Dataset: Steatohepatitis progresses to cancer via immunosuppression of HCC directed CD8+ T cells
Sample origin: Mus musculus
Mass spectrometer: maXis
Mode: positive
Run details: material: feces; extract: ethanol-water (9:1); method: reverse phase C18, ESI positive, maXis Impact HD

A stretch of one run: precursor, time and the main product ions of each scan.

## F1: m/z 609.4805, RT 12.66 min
76.0374 (5.9)
97.1043 (5.7)
123.1134 (5.5)
152.1503 (8.9)
163.1485 (5.3)
165.1657 (6.1)
185.1297 (5.5)
223.1711 (7.8)
236.2420 (6.1)
264.2655 (15.6)
321.2385 (7.2)
327.3363 (5.9)
351.2247 (6.8)
362.1717 (5.5)
574.4965 (6.3)
592.5635 (9.9)
593.5735 (7.4)
606.3972 (7.6)
606.4515 (21.1)
606.5426 (12.5)
607.4714 (11.2)
609.4880 (100.0)

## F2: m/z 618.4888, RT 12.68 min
121.1057 (4.5)
151.0736 (4.3)
159.1192 (4.3)
202.1219 (11.8)
223.0069 (4.5)
268.1717 (4.3)
294.1057 (5.1)
334.1599 (4.0)
335.1495 (4.8)
336.1610 (6.0)
451.4095 (5.1)
575.4283 (5.5)
602.4603 (7.6)
603.4838 (4.8)
604.4843 (8.2)
605.4926 (5.5)
615.4660 (6.7)
615.5228 (10.7)
615.5864 (25.2)
616.4485 (7.6)
616.5765 (18.5)
618.4841 (100.0)

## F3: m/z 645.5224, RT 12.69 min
101.0976 (3.8)
129.0721 (3.1)
164.0094 (3.5)
174.0913 (3.9)
186.1259 (3.4)
202.1159 (3.9)
215.0864 (3.3)
215.8555 (3.8)
259.2105 (3.2)
277.1758 (27.6)
293.2221 (3.0)
364.2612 (3.2)
371.3780 (3.2)
509.4572 (4.4)
606.4692 (4.1)
630.4764 (8.9)
631.5004 (12.6)
642.4933 (5.7)
642.5756 (6.3)
643.4872 (10.8)
643.5638 (13.4)
645.5258 (100.0)

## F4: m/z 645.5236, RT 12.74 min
202.1221 (4.7)
264.2723 (3.3)
277.1755 (30.9)
278.1950 (4.3)
281.1378 (3.8)
295.1755 (3.5)
364.1852 (4.1)
376.1843 (4.6)
383.3843 (3.5)
389.2453 (4.8)
419.2497 (3.6)
509.4588 (4.7)
630.4896 (31.3)
631.4929 (3.9)
632.4917 (3.9)
642.4374 (3.4)
642.4822 (4.7)
642.5856 (8.1)
643.4988 (8.1)
643.5593 (8.3)
643.6313 (3.8)
645.5225 (100.0)

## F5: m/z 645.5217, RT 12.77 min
191.1059 (3.1)
201.0781 (3.0)
202.1246 (4.0)
216.1486 (3.2)
248.1328 (4.6)
277.1770 (48.3)
278.1828 (8.5)
300.2927 (3.1)
363.2749 (5.0)
390.2018 (2.6)
493.7438 (3.3)
577.3766 (2.7)
599.4008 (2.8)
630.4307 (3.8)
630.4929 (22.9)
631.4828 (5.5)
642.4687 (4.0)
642.5399 (3.0)
642.6133 (4.5)
643.4964 (19.3)
643.5422 (10.2)
645.5185 (100.0)

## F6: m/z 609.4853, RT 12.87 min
212.1142 (4.4)
217.1443 (4.3)
221.0773 (5.0)
239.0929 (4.4)
279.1958 (4.0)
285.2426 (4.7)
303.2325 (7.3)
304.2317 (7.1)
324.2857 (4.6)
324.3216 (4.0)
329.2461 (80.9)
330.2446 (13.2)
369.3584 (4.7)
453.3407 (4.3)
502.4841 (6.7)
574.4866 (4.4)
592.5643 (7.0)
606.5200 (5.9)
607.3956 (4.9)
607.4733 (7.3)
607.5425 (5.0)
609.4872 (100.0)

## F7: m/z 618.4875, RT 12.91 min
158.1008 (4.5)
187.1163 (3.2)
188.1184 (3.2)
248.1082 (2.9)
249.1443 (2.8)
277.1789 (3.0)
293.1073 (2.8)
295.1214 (7.6)
308.1290 (10.1)
334.2412 (4.9)
335.1530 (4.6)
351.1819 (2.9)
378.2094 (4.1)
434.2685 (5.5)
602.4559 (6.8)
603.4501 (3.8)
615.4333 (3.8)
615.4918 (3.8)
615.5901 (10.8)
616.4730 (12.6)
616.5746 (9.5)
618.4877 (100.0)

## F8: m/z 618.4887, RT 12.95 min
137.1321 (3.7)
147.1180 (2.8)
188.1110 (5.5)
267.1313 (4.8)
280.0916 (3.8)
292.1362 (3.0)
294.1105 (6.5)
295.1169 (3.8)
308.1314 (10.2)
309.1325 (3.4)
324.1562 (3.3)
336.1614 (4.1)
348.1591 (3.1)
351.1833 (3.5)
364.1909 (4.4)
365.1936 (3.1)
532.3881 (5.3)
603.4551 (4.3)
615.4908 (2.9)
615.5742 (8.8)
616.4761 (6.1)
618.4861 (100.0)

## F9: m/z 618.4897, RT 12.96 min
188.1058 (2.6)
202.1216 (3.3)
278.1165 (3.0)
292.1306 (2.6)
294.1140 (7.6)
295.1136 (3.2)
308.1299 (3.5)
336.1587 (3.9)
362.1656 (2.7)
364.2571 (2.3)
369.3595 (2.9)
378.2112 (5.2)
392.2189 (6.2)
420.2516 (3.1)
462.2945 (2.5)
518.3537 (2.4)
603.4841 (2.9)
615.4934 (2.9)
615.5728 (7.1)
616.4698 (9.2)
616.5939 (5.6)
618.4907 (100.0)

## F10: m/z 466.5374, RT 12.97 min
99.0554 (3.2)
205.1053 (3.5)
251.1339 (4.5)
252.1391 (3.3)
264.1344 (2.4)
287.9965 (5.2)
326.3401 (3.3)
352.8025 (5.2)
371.2391 (1.8)
404.4213 (3.9)
463.1262 (6.1)
463.3468 (2.1)
463.3791 (2.4)
464.3810 (2.4)
464.4324 (2.0)
464.4804 (6.8)
464.5058 (5.2)
466.5363 (100.0)

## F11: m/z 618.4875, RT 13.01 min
149.0985 (4.0)
161.0929 (4.0)
202.1225 (3.4)
216.1074 (3.5)
216.1404 (5.6)
217.1431 (7.9)
293.1018 (3.6)
294.1130 (5.0)
308.1253 (5.9)
309.1323 (3.4)
310.1445 (5.0)
322.1465 (7.3)
337.1661 (7.4)
350.1885 (3.4)
378.2091 (4.6)
406.2546 (3.4)
615.5277 (11.0)
615.5820 (11.6)
616.4693 (43.0)
616.5435 (6.6)
616.5967 (6.4)
618.4849 (100.0)

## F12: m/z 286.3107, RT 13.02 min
152.0499 (11.6)
176.0607 (9.8)
178.0609 (8.5)
200.1153 (13.4)
213.1650 (11.2)
225.1411 (11.6)
256.9012 (13.4)
261.8894 (6.7)
279.9005 (6.7)
284.3278 (8.0)
286.3120 (100.0)
